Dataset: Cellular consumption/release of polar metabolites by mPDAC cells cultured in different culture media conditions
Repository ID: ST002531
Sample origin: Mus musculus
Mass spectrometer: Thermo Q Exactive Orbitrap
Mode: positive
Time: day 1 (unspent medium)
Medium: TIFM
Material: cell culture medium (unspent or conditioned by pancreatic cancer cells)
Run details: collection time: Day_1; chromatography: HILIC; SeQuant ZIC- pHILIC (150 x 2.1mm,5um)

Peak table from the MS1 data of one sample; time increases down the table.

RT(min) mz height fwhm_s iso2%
5.42 138.449 5.5e4 14 -
5.42 83.753 4.3e4 10 -
5.44 128.108 5.4e5 16 -
5.44 400.245 2.2e5 169 -
5.44 137.083 1.9e5 16 -
5.44 77.039 1.7e5 7 -
5.44 212.105 1.4e5 12 -
5.44 556.364 1.0e5 11 -
5.44 204.124 9.0e4 22 -
5.44 171.077 8.5e4 19 -
5.44 204.107 8.3e4 12 -
5.44 245.150 7.4e4 31 -
5.44 210.113 7.1e4 20 -
5.44 250.051 6.8e4 17 -
5.44 213.124 6.3e4 31 -
5.44 88.810 5.1e4 18 -
5.44 121.901 4.8e4 16 -
5.44 133.820 4.8e4 10 -
5.46 190.087 6.6e5 16 -
5.46 377.175 5.7e5 11 -
5.46 149.060 5.4e5 18 -
5.46 210.051 2.8e5 18 -
5.46 454.121 2.0e5 12 -
5.46 185.129 1.8e5 47 -
5.46 174.113 1.8e5 18 -
5.46 306.182 1.7e5 20 -
5.46 331.166 1.5e5 7 -
5.46 335.009 1.1e5 6 -
5.46 198.113 9.0e4 23 -
5.46 199.170 8.6e4 23 -
5.46 128.071 7.1e4 19 -
5.46 98.953 6.8e4 8 -
5.46 173.093 6.5e4 16 -
5.46 113.035 5.6e4 12 -
5.46 128.710 5.5e4 11 -
5.46 541.369 5.2e4 11 -
5.46 93.070 4.9e4 14 -
5.48 214.091 9.0e5 18 -
5.48 404.219 7.7e5 17 -
5.48 167.084 6.8e5 13 -
5.48 131.050 5.9e5 17 -
5.48 132.066 5.1e5 13 -
5.48 237.137 2.1e5 17 -
5.48 310.311 1.8e5 147 -
5.48 168.069 1.2e5 16 -
5.48 247.141 1.1e5 14 -
5.48 199.145 1.1e5 42 -
5.48 173.117 1.0e5 22 -
5.48 79.054 9.1e4 17 -
5.48 246.243 8.6e4 30 -
5.48 459.286 8.2e4 13 -
5.48 174.076 7.5e4 14 -
5.48 104.062 6.3e4 12 -
5.48 312.402 6.1e4 13 -
5.48 200.129 5.9e4 24 -
5.48 98.867 5.7e4 19 -
5.48 394.190 5.4e4 10 -
5.50 118.065 4.4e5 17 -
5.50 166.108 4.4e5 10 -
5.50 144.081 4.1e5 18 -
5.50 166.067 4.0e5 13 -
5.50 503.422 2.5e5 16 -
5.50 166.117 2.0e5 11 -
5.50 824.702 1.9e5 11 -
5.50 423.995 1.9e5 11 -
5.50 135.076 1.4e5 12 -
5.50 172.076 1.4e5 16 -
5.50 189.124 1.3e5 19 -
5.50 548.299 1.1e5 17 -
5.50 158.082 1.1e5 20 -
5.50 188.129 1.1e5 20 -
5.50 161.108 1.1e5 13 -
5.50 246.171 1.0e5 19 -
5.50 159.443 9.5e4 14 -
5.50 668.430 9.2e4 7 -
5.50 148.076 8.3e4 17 -
5.50 159.113 7.6e4 20 -
5.50 118.083 6.8e4 10 -
5.50 341.150 6.8e4 7 -
5.50 182.118 6.0e4 17 -
5.50 408.369 5.7e4 23 -
5.50 226.108 5.6e4 13 -
5.50 75.487 4.5e4 11 -
5.50 73.918 3.7e4 16 -
5.52 234.078 6.6e5 18 -
5.52 165.076 3.0e5 18 -
5.52 315.159 2.0e5 13 -
5.52 100.112 1.7e5 14 -
5.52 263.136 8.7e4 10 -
5.52 378.178 8.3e4 12 -
5.52 648.463 8.1e4 26 -
5.52 170.118 7.6e4 26 -
5.52 332.171 7.3e4 8 -
5.52 149.024 7.0e4 13 -
5.52 212.150 6.7e4 22 -
5.52 121.078 6.6e4 10 -
5.52 359.145 6.4e4 7 -
5.52 470.993 6.2e4 6 -
5.54 371.033 1.2e5 16 -
5.54 229.200 1.2e5 33 -
5.54 166.073 1.2e5 8 -
5.54 212.128 9.2e4 24 -
5.54 332.332 7.1e4 13 -
5.54 478.256 6.7e4 11 -
5.54 284.332 6.1e4 10 -
5.54 386.328 5.7e4 13 -
5.54 132.053 5.3e4 11 -
5.54 350.420 5.3e4 8 -
5.54 364.343 4.6e4 8 -
5.56 289.041 2.4e5 20 -
5.56 352.322 1.1e5 24 -
5.56 828.733 8.1e4 22 -
5.56 180.102 6.5e4 17 -
5.56 398.234 4.8e4 12 -
5.58 342.203 1.3e5 18 -
5.58 283.166 7.1e4 29 -
5.58 108.068 6.4e4 26 -
5.58 140.119 6.3e4 23 -
5.58 208.139 6.2e4 8 -
5.58 235.081 5.4e4 12 -
5.60 176.092 1.0e5 23 -
5.60 335.030 6.9e4 7 -
5.60 310.238 6.6e4 14 -
5.60 159.558 6.5e4 7 -
5.60 340.349 5.8e4 11 -
5.60 280.155 5.8e4 14 -
5.60 163.076 5.0e4 8 -
5.60 183.116 5.0e4 10 -
5.60 232.191 5.0e4 11 -
5.60 654.333 4.9e4 11 -
5.62 261.122 3.2e5 29 -
5.62 145.118 2.3e5 18 -
5.62 192.144 1.6e5 14 -
5.62 184.118 1.2e5 11 -
5.62 187.058 1.0e5 11 -
5.62 242.159 9.0e4 16 -
5.62 158.097 8.7e4 26 -
5.62 264.160 8.0e4 8 -
5.62 315.167 7.0e4 8 -
5.62 181.140 5.5e4 7 -
5.64 189.074 4.1e5 13 -
5.64 230.140 1.3e5 25 -
5.64 311.315 4.1e4 6 -
5.66 211.130 7.8e5 19 -
5.66 145.098 1.1e5 23 -
5.66 139.098 7.5e4 17 -
5.66 168.077 6.1e4 14 -
5.66 522.874 4.6e4 12 -
5.68 105.043 4.8e5 47 -
5.68 400.888 1.2e5 18 -
5.68 452.396 8.5e4 6 -
5.68 209.154 8.0e4 11 -
5.68 266.183 5.8e4 10 -
5.68 262.125 5.6e4 8 -
5.68 157.170 5.1e4 11 -
5.70 233.112 2.9e5 11 -
5.70 311.156 8.5e4 7 -
5.70 141.103 7.4e4 6 -
5.70 181.100 5.4e4 6 -
5.70 163.108 5.1e4 6 -
5.70 144.928 4.7e4 11 -
5.72 212.165 5.8e4 14 -
5.74 130.087 1.3e5 23 -
5.74 148.118 1.2e5 23 -
5.74 320.109 9.9e4 8 -
5.76 185.093 2.1e5 24 -
5.76 307.142 1.9e5 16 -
5.76 216.135 1.9e5 7 -
5.76 356.372 1.2e5 8 -
5.78 274.142 5.1e5 20 -
5.78 290.270 1.6e5 29 -
5.78 280.105 1.5e5 7 -
5.80 205.072 3.4e5 19 -
5.80 286.125 1.5e5 12 -
5.82 253.124 4.0e5 17 -
5.82 160.025 3.9e5 17 -
5.82 189.089 3.3e5 18 -
5.82 307.152 2.7e5 18 -
5.82 424.005 2.7e5 13 -
5.82 223.157 2.1e5 13 -
5.82 183.108 1.6e5 6 -
5.82 85.229 1.3e5 10 -
5.82 341.110 1.2e5 11 -
5.82 206.123 1.1e5 6 -
5.84 119.035 4.0e5 8 -
5.84 753.774 2.3e5 12 -
5.84 264.962 1.2e5 11 -
5.86 346.091 8.2e5 29 -
5.86 137.035 7.5e5 13 -
5.86 143.060 5.7e5 13 -
5.86 177.000 3.3e5 18 -
5.86 141.060 3.2e5 14 -
5.86 198.099 2.8e5 15 -
5.86 168.088 2.4e5 14 -
5.86 553.780 2.3e5 7 -
5.86 98.850 1.7e5 7 -
5.86 188.440 1.7e5 8 -
5.86 128.709 1.6e5 18 -
5.86 227.562 1.6e5 15 -
5.86 116.017 1.6e5 8 -
